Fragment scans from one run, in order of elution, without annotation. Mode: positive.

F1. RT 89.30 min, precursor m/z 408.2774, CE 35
DOMINANT [>33%]: m/z 101.0668,358.7485,372.6518
INTERMEDIATE [8-33%]: m/z 137.0901,186.7883,379.3841

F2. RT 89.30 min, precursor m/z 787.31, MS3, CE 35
DOMINANT [>33%]: m/z 373.2163,554.8419,655.7081,683.4030,743.6545
INTERMEDIATE [8-33%]: m/z 269.1646,311.2512,312.9058,353.1728,359.3469,505.3358,548.9782,579.4053,681.2022
MINOR [<8%]: m/z 265.1962,299.4352,309.2137

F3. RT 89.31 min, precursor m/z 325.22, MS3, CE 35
DOMINANT [>33%]: m/z 307.3134
INTERMEDIATE [8-33%]: m/z 171.0205,247.1079
MINOR [<8%]: m/z 109.2239,117.0902,135.1579,136.8823,141.2461,153.0069,154.9801,156.9615,158.7172,163.9211,173.0365,183.4696,184.9554,197.1465,199.2621,205.1647,207.2792,210.9547,213.1694,239.0362,241.2915,246.4719,249.3966,270.0847,271.3857,279.4111,297.2369,305.1735

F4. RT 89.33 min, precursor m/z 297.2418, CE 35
DOMINANT [>33%]: m/z 279.1859
INTERMEDIATE [8-33%]: m/z 239.1635
MINOR [<8%]: m/z 95.0972,109.0623,121.0402,139.1494,153.0626,155.1474,156.9545,169.1016,183.1454,185.0196,197.1546,199.0110,207.0377,211.0480,213.2162,219.1248,221.1459,223.2543,225.1622,227.2671,233.0120,237.2377,241.2463,251.0421,257.1934,261.0565,280.2484

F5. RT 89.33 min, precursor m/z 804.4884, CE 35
DOMINANT [>33%]: m/z 787.2197,788.3167
MINOR [<8%]: m/z 295.2209,309.0123,311.0439,372.9507,408.8888,417.1318,594.4172,637.5873,638.2540,681.8051,684.4492,688.7619,725.1210

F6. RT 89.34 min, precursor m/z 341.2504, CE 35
DOMINANT [>33%]: m/z 325.2582
MINOR [<8%]: m/z 108.9908,111.0910,136.9196,171.2165,175.2274,215.1291,247.2890,301.2769,303.1354,307.2170,323.0770

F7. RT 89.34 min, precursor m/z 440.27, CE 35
DOMINANT [>33%]: m/z 422.2395,423.3594
INTERMEDIATE [8-33%]: m/z 148.9136,179.9129,186.7839,199.0952,225.2399,231.2331,240.1837,387.4639,391.0511,405.2227
MINOR [<8%]: m/z 125.0487,161.1457,201.1422,237.1518,244.8158,277.8802,284.0471,325.3906,368.6567,372.8363,385.8831,402.2533,408.0381,409.4464,421.3078

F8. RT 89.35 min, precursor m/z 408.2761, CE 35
DOMINANT [>33%]: m/z 377.1851,390.2802
INTERMEDIATE [8-33%]: m/z 197.0097,246.2172,258.2531,299.1572,301.1330,314.2628,341.2623,355.1859,357.1939,359.4145,367.2509
MINOR [<8%]: m/z 120.9682,193.1994,266.9165,280.9510,303.3687,319.1696,332.6830,369.6703,391.3025

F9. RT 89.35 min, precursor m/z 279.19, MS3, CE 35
DOMINANT [>33%]: m/z 109.1580,183.0672,221.1957,261.1860
INTERMEDIATE [8-33%]: m/z 81.0765,95.1244,119.0990,130.8747,135.1220,136.6880,140.9970,151.0064,155.1522,159.1145,160.9153,169.5078,173.2465,179.2083,197.3898,203.2119,209.1921,223.2243,233.1663,235.4407,237.2929,243.3742
MINOR [<8%]: m/z 99.1025,107.1134,125.1961,126.8102,147.2238,162.9727,167.1859,204.9846,211.3873,219.1450

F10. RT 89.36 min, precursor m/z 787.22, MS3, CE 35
DOMINANT [>33%]: m/z 373.3312,523.6163

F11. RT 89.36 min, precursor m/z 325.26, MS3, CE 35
DOMINANT [>33%]: m/z 307.2813
INTERMEDIATE [8-33%]: m/z 184.1708,185.1836,247.2636
MINOR [<8%]: m/z 96.8401,107.1040,111.2979,118.9100,120.0359,123.1254,130.9691,139.0113,141.1091,142.7495,151.0454,159.0680,161.0872,168.7929,169.8237,170.9818,177.0770,195.3686,197.9129,199.0971,205.0460,207.2941,215.1385,217.3506,223.0399,231.1227,239.3398,265.2983,278.3333,279.3269,283.4787,289.4719

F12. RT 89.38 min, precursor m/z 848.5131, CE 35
DOMINANT [>33%]: m/z 831.3282
INTERMEDIATE [8-33%]: m/z 727.2574
MINOR [<8%]: m/z 249.2666,265.2124,309.2735,371.2849,373.1550,375.4097,401.1654,418.9548,441.0476,489.0653,523.1127,533.1763,593.5398,639.5499,655.4604,680.9896,708.6679,725.2092,743.2198

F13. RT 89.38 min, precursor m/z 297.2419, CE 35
DOMINANT [>33%]: m/z 279.2817
INTERMEDIATE [8-33%]: m/z 237.2352,239.1890
MINOR [<8%]: m/z 123.1376,126.9440,136.8403,147.1629,149.0906,155.0231,171.1288,183.2002,189.1226,196.8169,203.2180,207.2599,211.2202,213.0330,215.1595,221.1785,225.2270,233.2129,251.1342,257.0037

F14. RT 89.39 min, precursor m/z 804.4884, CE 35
DOMINANT [>33%]: m/z 787.3602,788.3190
INTERMEDIATE [8-33%]: m/z 416.9516,683.1280,699.1923,786.7526
MINOR [<8%]: m/z 309.1207,310.2904,311.3832,313.2541,355.2436,373.0619,374.3134,415.0993,417.8646,463.3015,507.4864,515.6092,524.1262,550.0124,551.2576,552.2599,567.1060,592.8737,594.1753,601.4658,607.3636,637.3239,637.9999,639.2910,665.1292,681.3147,684.3845,700.6885,743.7784,744.5292

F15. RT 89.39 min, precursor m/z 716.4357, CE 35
DOMINANT [>33%]: m/z 699.1613
INTERMEDIATE [8-33%]: m/z 595.3926
MINOR [<8%]: m/z 225.2043,265.1547,266.0741,271.0243,310.9886,313.3910,337.1912,352.7740,355.2651,397.3491,416.8151,431.5272,442.2069,471.2322,489.9641,505.0276,507.0067,549.4390,589.3714,593.4379,611.2808,642.7495,671.5437,699.7985

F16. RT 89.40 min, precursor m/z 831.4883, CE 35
DOMINANT [>33%]: m/z 422.9836,427.4368,727.3599,757.2898,803.3635,812.6776,813.4814
INTERMEDIATE [8-33%]: m/z 239.1525,419.3179,424.3259,463.1229,523.0496,526.5526,545.8253,548.9124,579.7282,649.4839,655.5413,699.4026,729.7398,733.9789,743.0416,787.3610
MINOR [<8%]: m/z 264.8846,417.1614,611.3178,620.9127,768.6290

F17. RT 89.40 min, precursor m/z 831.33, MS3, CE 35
DOMINANT [>33%]: m/z 339.2214,353.3449,373.3030,489.4683,743.1236
INTERMEDIATE [8-33%]: m/z 248.5518,249.2191,255.1999,329.4921,341.1293,441.3585,463.2869,534.9995,727.3544,813.8377
MINOR [<8%]: m/z 485.2957

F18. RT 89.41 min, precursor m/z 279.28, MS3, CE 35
DOMINANT [>33%]: m/z 261.1924
INTERMEDIATE [8-33%]: m/z 120.7481,184.8122,197.0147,221.0227,237.2771,243.3569
MINOR [<8%]: m/z 80.6743,90.8902,92.7457,96.9534,99.1297,109.0180,111.1893,113.0408,126.8482,133.1045,138.9751,141.0318,151.2699,154.6287,161.2661,169.2996,175.1253,183.1784,201.3545,203.2239,217.1821,232.8791,249.4988,251.1973,262.4581

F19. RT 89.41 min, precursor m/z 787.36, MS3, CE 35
DOMINANT [>33%]: m/z 373.1461,463.2253,549.4578,593.0488,665.1357,682.8578,699.2960,769.3140
INTERMEDIATE [8-33%]: m/z 224.9459,249.2097,265.3463,313.3970,329.2133,343.3370,375.0945,417.3763,489.2999,567.2203,630.2884,701.6017

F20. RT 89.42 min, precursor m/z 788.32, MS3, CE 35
DOMINANT [>33%]: m/z 251.4149,595.4615,683.2680
INTERMEDIATE [8-33%]: m/z 225.0468,265.1004,269.4068,271.2899,313.2239,353.3397,359.1119,373.2999,417.1007,418.4294,420.1460,549.2849,593.5679,639.2946,655.3167,681.5800,684.0014,700.3593,743.1540,744.4743
MINOR [<8%]: m/z 249.1862,309.0289,385.2343,505.1520,684.6929,699.3861,769.3221

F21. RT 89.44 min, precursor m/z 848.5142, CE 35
DOMINANT [>33%]: m/z 831.2940
INTERMEDIATE [8-33%]: m/z 727.3608
MINOR [<8%]: m/z 293.2097,308.9955,338.8823,353.1524,356.9364,373.2878,397.3728,416.8569,445.3967,461.1210,505.1187,506.7679,516.9497,549.3343,593.1888,611.2851,636.9949,639.4366,646.4876,655.0915,681.6278,683.1650,699.3798,743.4244,768.9877,786.7298,787.4120

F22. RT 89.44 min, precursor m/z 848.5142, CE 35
DOMINANT [>33%]: m/z 831.2657,832.2715
INTERMEDIATE [8-33%]: m/z 373.2577,727.2939,728.2751
MINOR [<8%]: m/z 265.0899,269.2368,295.0782,308.9034,311.1808,313.1154,339.2907,353.1979,371.3660,376.1569,383.1938,384.7556,397.1766,401.2355,415.5001,417.3005,505.3178,507.2849,534.3909,549.1906,594.3507,595.1263,655.6682,682.2070,725.1881,726.4787,743.1313,744.0013,786.9665,788.6580,813.1895

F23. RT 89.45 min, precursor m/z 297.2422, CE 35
DOMINANT [>33%]: m/z 279.2457
INTERMEDIATE [8-33%]: m/z 225.1540,239.2018,261.1729
MINOR [<8%]: m/z 108.9388,137.0781,138.9524,147.1019,152.9678,155.0153,168.7964,171.1279,178.9095,182.9377,196.9506,200.9152,221.1805,227.2158,237.2398,243.2791,251.2189,269.0845,288.2604

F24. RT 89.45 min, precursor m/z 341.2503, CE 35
DOMINANT [>33%]: m/z 323.3406
MINOR [<8%]: m/z 120.9091,135.0424,143.0260,149.1809,169.1218,171.0921,187.0502,196.9845,201.1741,211.0318,239.2951,245.2808,247.2764,257.0888,283.1930,287.3137,295.3120,305.3250

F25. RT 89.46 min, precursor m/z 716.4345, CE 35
DOMINANT [>33%]: m/z 699.3298
INTERMEDIATE [8-33%]: m/z 595.2616
MINOR [<8%]: m/z 267.1079,311.1111,313.2250,365.3176,367.4219,373.3148,395.2303,417.0275,460.9614,463.2533,505.2475,593.2841,611.2610,655.2828,681.2850

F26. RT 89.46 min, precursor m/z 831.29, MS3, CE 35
DOMINANT [>33%]: m/z 315.2875,445.0138,461.2416,463.4172,504.7415,567.0539,655.2152,727.4940,788.6378
INTERMEDIATE [8-33%]: m/z 322.9723,385.6361,636.9152,742.9843,787.4412

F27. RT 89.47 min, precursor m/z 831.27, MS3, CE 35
DOMINANT [>33%]: m/z 373.0073,387.3176,458.0134,683.5236,699.5143,812.9813,814.3093
INTERMEDIATE [8-33%]: m/z 725.6663,809.4719

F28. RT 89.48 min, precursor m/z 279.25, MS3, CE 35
DOMINANT [>33%]: m/z 221.1736,261.3056
INTERMEDIATE [8-33%]: m/z 95.0483,108.9957,123.1595,141.0251,147.0926,148.9849,173.0128,183.1205,197.0912,203.2317,237.0964,243.0988
MINOR [<8%]: m/z 93.0263,98.9934,110.8510,117.0498,118.9496,121.1297,131.2115,137.0529,139.0016,145.1495,151.0766,153.1862,158.8956,161.0953,163.1339,164.9149,169.0613,201.2892,217.6401,219.3640,235.2804,262.2659

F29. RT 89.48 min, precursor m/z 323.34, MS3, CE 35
DOMINANT [>33%]: m/z 183.0017,305.3485
INTERMEDIATE [8-33%]: m/z 169.0461,197.0366,245.2809,247.2730,277.1770,295.3599
MINOR [<8%]: m/z 109.1177,111.0686,116.9288,121.0285,128.9321,131.1128,137.0557,141.0810,142.9636,147.0987,155.1106,157.0429,167.0347,176.9478,179.0855,203.3535,205.0281,211.2785,217.2769,223.2761,235.2023,241.2078,261.3625,265.3828,267.0152,281.2647,287.4470,303.4942

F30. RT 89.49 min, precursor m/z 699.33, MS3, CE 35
DOMINANT [>33%]: m/z 224.9892,313.1517,417.1146,489.4596,567.7009,595.3840,611.3931,655.5572,681.1848
INTERMEDIATE [8-33%]: m/z 251.5089,295.1556,308.7805,342.1470,373.4195,401.2866,665.3157,696.4280
MINOR [<8%]: m/z 212.2214

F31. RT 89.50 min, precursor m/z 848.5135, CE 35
DOMINANT [>33%]: m/z 831.3676
INTERMEDIATE [8-33%]: m/z 727.2455,787.3007
MINOR [<8%]: m/z 265.2622,297.2111,299.2688,309.0932,341.3550,353.2133,370.4511,401.1962,417.2529,445.1349,447.2629,489.1994,499.3848,505.3476,549.3629,585.4071,593.1990,595.5003,610.8597,639.5645,655.5943,711.6445,725.1165,743.5784,769.3476,775.7825,833.6468

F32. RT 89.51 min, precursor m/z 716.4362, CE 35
DOMINANT [>33%]: m/z 699.2455
INTERMEDIATE [8-33%]: m/z 595.2422
MINOR [<8%]: m/z 225.2607,309.1591,311.3868,313.3082,327.3529,339.3021,353.0940,357.1515,359.2960,417.0982,419.2829,507.4350,549.3214,593.4212,604.5862,611.2768,655.2882,681.1016,699.8488

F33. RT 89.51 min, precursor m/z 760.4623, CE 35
DOMINANT [>33%]: m/z 743.3184
INTERMEDIATE [8-33%]: m/z 639.1938
MINOR [<8%]: m/z 225.1505,249.0311,309.0138,311.1232,313.2228,327.1878,357.0742,373.2388,397.1689,416.4140,523.4526,549.3724,551.3743,593.1271,595.2937,611.4461,675.5042,681.7589,699.3785,716.6923,724.1274,725.2875,741.9925

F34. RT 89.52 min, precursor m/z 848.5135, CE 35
DOMINANT [>33%]: m/z 831.2946,832.4050
INTERMEDIATE [8-33%]: m/z 373.2739
MINOR [<8%]: m/z 264.8059,270.8888,295.2444,313.1313,359.0261,373.9912,374.6695,396.8514,417.1542,441.2255,445.1553,446.3817,488.9186,507.2697,592.9819,621.0517,681.6755,725.4270,727.2767,728.0027,743.0991,744.7429,768.6376,788.4850,792.6697,803.0837,814.7521

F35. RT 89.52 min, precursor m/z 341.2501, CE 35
DOMINANT [>33%]: m/z 323.2592
MINOR [<8%]: m/z 134.9962,143.0011,156.9253,169.1307,187.0802,210.8544,247.2296,295.2088,299.1891,305.2508

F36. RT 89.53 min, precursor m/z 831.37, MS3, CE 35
DOMINANT [>33%]: m/z 373.1197,683.4794,727.3960
INTERMEDIATE [8-33%]: m/z 249.3157,401.1154,403.1255,447.2369,491.1810,551.2659,611.3557,652.8760,681.4490,743.0988
MINOR [<8%]: m/z 313.2626,353.0034,655.2580,699.0002,787.3004

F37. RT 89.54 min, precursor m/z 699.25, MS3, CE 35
DOMINANT [>33%]: m/z 595.1600,611.0065
INTERMEDIATE [8-33%]: m/z 223.3064,225.2935,309.1045,313.3975,357.2280,371.3304,373.1953,401.3347,479.2668,489.2343,507.2133,637.2705,670.4672
MINOR [<8%]: m/z 226.9505,249.0584,265.2153,279.5016,315.1833,382.8869,487.5269,491.3474,505.2027,655.5977,681.6275

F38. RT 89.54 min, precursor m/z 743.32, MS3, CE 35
DOMINANT [>33%]: m/z 224.9859,463.0095,639.3217,699.6279,725.1208
INTERMEDIATE [8-33%]: m/z 251.2308,253.2461,309.3709,373.2122,381.2559,417.0704,567.2072,654.8892,655.8278,698.9232
MINOR [<8%]: m/z 220.9563,249.2122

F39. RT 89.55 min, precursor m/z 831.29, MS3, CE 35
DOMINANT [>33%]: m/z 308.9196,312.5990,480.9604,640.7316,787.5479
INTERMEDIATE [8-33%]: m/z 447.1807,503.9456,519.2264,813.3306

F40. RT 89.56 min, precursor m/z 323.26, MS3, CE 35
DOMINANT [>33%]: m/z 169.0479,183.0771,247.4209,305.2352
INTERMEDIATE [8-33%]: m/z 132.9650,155.1432,156.9493,163.0425,179.2053,195.2320,197.1326,205.1422,211.1275,245.2110,265.4572,277.1295,287.1248,295.2965
MINOR [<8%]: m/z 105.0368,114.8654,121.0544,130.9740,134.9850,153.1879,176.8825,181.2014,191.1525,193.1714,201.2619,213.0670,239.2925,251.3768,257.2217,279.3510,281.3266,303.3559

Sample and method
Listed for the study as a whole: food metagenome, blank sample
Instrument: LTQ-FT (Thermo Fisher Scientific)
Run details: organism: food metagenome; food: Yogurt
Project: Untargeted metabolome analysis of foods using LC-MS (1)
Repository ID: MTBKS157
